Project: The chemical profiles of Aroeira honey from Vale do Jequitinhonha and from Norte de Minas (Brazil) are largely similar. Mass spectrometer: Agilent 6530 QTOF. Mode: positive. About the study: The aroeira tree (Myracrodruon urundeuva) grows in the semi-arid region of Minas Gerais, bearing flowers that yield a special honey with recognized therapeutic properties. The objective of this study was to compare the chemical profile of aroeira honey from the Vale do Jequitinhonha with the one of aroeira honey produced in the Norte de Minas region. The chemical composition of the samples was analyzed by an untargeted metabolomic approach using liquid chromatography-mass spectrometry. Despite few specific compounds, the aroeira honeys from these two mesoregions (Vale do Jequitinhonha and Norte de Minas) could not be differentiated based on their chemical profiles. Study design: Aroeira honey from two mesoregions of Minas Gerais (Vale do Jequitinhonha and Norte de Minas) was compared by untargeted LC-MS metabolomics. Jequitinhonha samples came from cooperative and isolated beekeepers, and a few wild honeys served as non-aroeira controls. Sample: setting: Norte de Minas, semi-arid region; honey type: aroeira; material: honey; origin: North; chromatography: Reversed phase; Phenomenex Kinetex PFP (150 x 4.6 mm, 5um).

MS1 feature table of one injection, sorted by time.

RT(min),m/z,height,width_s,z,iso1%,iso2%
2.67,1083.267,1.3e3,4,-,-,-
2.68,382.084,4.4e3,5,-,-,-
2.68,305.082,4.2e3,4,-,-,-
2.68,248.114,2.8e3,5,-,-,-
2.68,439.051,2.7e3,6,-,-,-
2.68,305.135,1.9e3,3,-,-,-
2.68,379.031,1.8e3,9,-,-,-
2.68,511.126,1.5e3,9,-,-,-
2.68,273.030,1.3e3,11,-,-,-
2.68,124.077,1.1e3,5,-,-,-
2.68,614.181,4.5e3,5,-,-,-
2.68,305.084,4.4e3,5,-,-,-
2.68,409.132,3.1e3,2,-,-,-
2.68,142.087,2.7e3,4,-,-,-
2.68,114.092,2.6e3,5,-,-,-
2.68,370.084,2.4e3,8,-,-,-
2.68,739.158,2.3e3,8,1,40,-
2.68,275.066,1.8e3,8,-,-,-
2.68,324.127,1.7e3,4,-,-,-
2.68,351.126,1.6e3,3,-,-,-
2.68,364.093,1.6e3,9,-,-,-
2.68,121.048,1.6e3,3,-,-,-
2.68,761.227,1.5e3,2,-,-,-
2.68,101.023,1.5e3,18,-,-,-
2.68,345.098,1.4e3,4,-,-,-
2.68,287.126,1.4e3,4,-,-,-
2.68,246.133,1.3e3,12,-,-,-
2.68,205.084,1.2e3,7,-,-,-
2.68,407.104,1.0e3,5,-,-,-
2.68,437.121,1.0e3,10,-,-,-
2.68,308.136,1.0e3,3,-,-,-
2.69,354.107,3.8e3,7,-,-,-
2.69,264.077,2.6e3,5,2,45,-
2.69,394.170,2.3e3,3,-,-,-
2.69,428.116,2.1e3,4,-,-,-
2.69,378.175,2.0e3,7,-,-,-
2.69,440.167,1.8e3,4,-,-,-
2.69,183.049,1.7e3,4,-,-,-
2.69,110.046,1.6e3,4,-,-,-
2.69,264.144,1.6e3,6,-,-,-
2.69,721.151,1.5e3,3,-,-,-
2.69,361.083,1.4e3,6,-,-,-
2.69,468.174,1.4e3,6,-,-,-
2.69,316.114,1.3e3,4,-,-,-
2.69,288.108,1.3e3,3,-,-,-
2.69,396.185,1.3e3,6,-,-,-
2.69,279.001,1.3e3,6,-,-,-
2.69,396.036,1.1e3,11,-,-,-
2.70,397.043,4.4e3,7,-,-,-
2.70,579.102,4.1e3,4,-,-,-
2.70,307.012,3.9e3,14,-,-,-
2.70,261.030,3.1e3,13,-,-,-
2.70,245.051,2.6e3,9,-,-,-
2.70,156.101,2.1e3,2,-,-,-
2.70,369.031,2.0e3,6,-,-,-
2.70,435.635,2.0e3,5,-,-,-
2.70,152.023,1.9e3,16,-,-,-
2.70,283.040,1.5e3,15,-,-,-
2.70,657.071,1.4e3,9,-,-,-
2.70,274.128,1.4e3,4,-,-,-
2.70,423.081,1.4e3,5,-,-,-
2.70,280.057,1.3e3,2,-,-,-
2.71,198.969,4.8e3,20,-,-,-
2.71,146.118,4.4e3,3,-,-,-
2.71,289.051,2.2e3,9,-,-,-
2.71,183.052,2.0e3,4,-,-,-
2.71,641.096,1.6e3,4,-,-,-
2.71,581.095,1.3e3,12,-,-,-
2.71,176.968,1.3e3,7,-,-,-
2.71,541.167,1.2e3,5,-,-,-
2.71,231.018,1.1e3,5,-,-,-
2.71,190.105,1.1e3,10,-,-,-
2.72,277.049,3.2e3,13,-,-,-
2.72,289.001,3.0e3,12,-,-,-
2.72,243.018,1.7e3,5,-,-,-
2.72,265.025,1.7e3,4,-,-,-
2.72,495.019,1.5e3,8,-,-,-
2.72,759.166,1.5e3,8,-,-,-
2.72,387.040,1.3e3,9,-,-,-
2.72,354.610,1.2e3,8,-,-,-
2.72,218.982,1.2e3,19,-,-,-
2.72,110.953,1.0e3,6,-,-,-
2.73,234.990,4.8e3,19,-,-,-
2.73,295.011,3.2e3,9,-,-,-
2.73,291.040,2.8e3,23,-,-,-
2.73,331.061,2.4e3,22,-,-,-
2.73,204.086,1.9e3,16,-,-,-
2.73,171.027,1.5e3,4,-,-,-
2.73,161.060,1.5e3,9,-,-,-
2.73,174.044,1.5e3,10,-,-,-
2.73,463.068,1.2e3,9,-,-,-
2.73,182.997,3.8e3,21,-,-,-
2.73,433.019,3.6e3,13,-,-,-
2.73,146.023,3.4e3,17,-,-,-
2.73,110.057,2.6e3,4,-,-,-
2.73,229.031,1.9e3,21,-,-,-
2.73,205.031,1.7e3,9,-,-,-
2.73,417.047,1.5e3,19,-,-,-
2.73,189.013,1.4e3,5,-,-,-
2.73,309.012,1.3e3,12,-,-,-
2.73,921.215,1.1e3,5,-,-,-
2.74,130.087,3.0e3,7,-,-,-
2.74,124.991,3.0e3,19,-,-,-
2.74,273.076,2.6e3,5,-,-,-
2.74,140.986,2.5e3,35,-,-,-
2.74,321.050,2.2e3,15,-,-,-
2.74,131.019,2.1e3,6,-,-,-
2.74,205.028,2.0e3,16,-,-,-
2.74,435.017,1.8e3,6,-,-,-
2.74,479.048,1.4e3,27,-,-,-
2.74,386.096,1.3e3,19,-,-,-
2.74,585.115,1.3e3,12,-,-,-
2.74,184.974,1.3e3,8,-,-,-
2.74,236.992,1.2e3,4,-,-,-
2.74,453.026,1.1e3,4,-,-,-
2.74,254.995,1.0e3,4,-,-,-
2.75,219.018,4.5e3,25,-,-,-
2.75,247.041,4.1e3,17,-,-,-
2.75,433.022,3.1e3,5,-,-,-
2.75,200.547,2.1e3,20,-,-,-
2.75,707.220,2.1e3,8,-,-,-
2.75,282.073,1.8e3,7,-,-,-
2.75,243.016,1.6e3,7,-,-,-
2.75,332.966,1.4e3,6,-,-,-
2.75,187.972,1.3e3,11,-,-,-
2.75,207.028,1.3e3,8,-,-,-
2.75,337.071,1.0e3,6,-,-,-
2.76,152.986,3.6e3,23,-,-,-
2.76,199.019,2.0e3,7,-,-,-
2.76,114.997,1.5e3,20,-,-,-
2.76,129.013,1.3e3,8,-,-,-
2.76,223.061,1.3e3,10,-,-,-
2.76,175.016,1.2e3,3,-,-,-
2.77,136.043,2.4e3,4,-,-,-
2.77,599.109,1.2e3,12,-,-,-
2.77,144.024,1.2e3,8,-,-,-
2.78,167.024,2.8e3,19,-,-,-
2.78,122.097,2.3e3,4,-,-,-
2.78,101.008,2.2e3,15,-,-,-
2.78,923.014,1.0e3,18,-,-,-
2.79,169.008,3.8e3,30,-,-,-
2.79,145.010,3.2e3,22,-,-,-
2.79,277.052,2.6e3,18,-,-,-
2.79,137.017,2.1e3,17,-,-,-
2.79,302.146,1.8e3,5,-,-,-
2.79,296.578,1.8e3,3,-,-,-
2.79,183.051,1.6e3,3,-,-,-
2.79,113.963,1.3e3,6,-,-,-
2.79,156.021,1.2e3,19,-,-,-
2.79,132.102,1.2e3,9,-,-,-
2.79,641.101,1.0e3,8,-,-,-
2.79,114.948,4.3e3,24,-,-,-
2.79,198.089,1.8e3,9,-,-,-
2.79,264.076,1.5e3,10,-,-,-
2.79,350.074,1.2e3,15,-,-,-
2.79,139.014,1.2e3,5,-,-,-
2.79,286.093,1.1e3,10,-,-,-
2.79,120.045,1.1e3,7,-,-,-
2.79,153.036,1.1e3,5,-,-,-
2.79,259.081,1.0e3,3,-,-,-
2.80,170.034,2.3e3,8,-,-,-
2.80,128.986,2.3e3,6,-,-,-
2.80,204.980,1.8e3,10,-,-,-
2.80,168.959,1.6e3,16,-,-,-
2.80,243.104,1.5e3,7,-,-,-
2.80,188.970,1.4e3,14,-,-,-
2.80,508.164,1.3e3,15,-,-,-
2.80,354.112,1.2e3,4,-,-,-
2.80,176.033,1.2e3,5,-,-,-
2.80,288.079,1.2e3,6,-,-,-
2.80,300.978,1.2e3,6,-,-,-
2.80,310.142,1.1e3,5,-,-,-
2.81,189.008,4.7e3,7,-,-,-
2.81,185.039,3.4e3,22,-,-,-
2.81,307.062,2.9e3,14,-,-,-
2.81,437.058,2.5e3,5,-,-,-
2.81,230.103,2.0e3,10,-,-,-
2.81,295.061,1.9e3,10,-,-,-
2.81,415.102,1.8e3,7,-,-,-
2.81,377.102,1.8e3,4,-,-,-
2.81,159.023,1.8e3,9,-,-,-
2.81,690.207,1.1e3,3,-,-,-
2.82,206.044,4.7e3,5,-,-,-
2.82,230.055,3.1e3,3,-,-,-
2.82,325.022,2.1e3,8,-,-,-
2.82,271.084,1.8e3,4,-,-,-
2.82,275.995,1.6e3,21,-,-,-
2.82,325.073,1.4e3,15,-,-,-
2.82,193.048,1.2e3,3,-,-,-
2.82,627.121,1.1e3,5,-,-,-
2.82,467.064,1.0e3,5,-,-,-
2.83,296.076,4.8e3,7,-,-,-
2.83,187.018,3.8e3,25,-,-,-
2.83,309.050,2.6e3,14,-,-,-
2.83,465.067,2.5e3,5,-,-,-
2.83,381.142,2.4e3,7,-,-,-
2.83,397.093,1.7e3,5,-,-,-
2.83,287.072,1.5e3,8,-,-,-
2.83,112.992,1.5e3,10,-,-,-
2.83,248.111,1.2e3,6,-,-,-
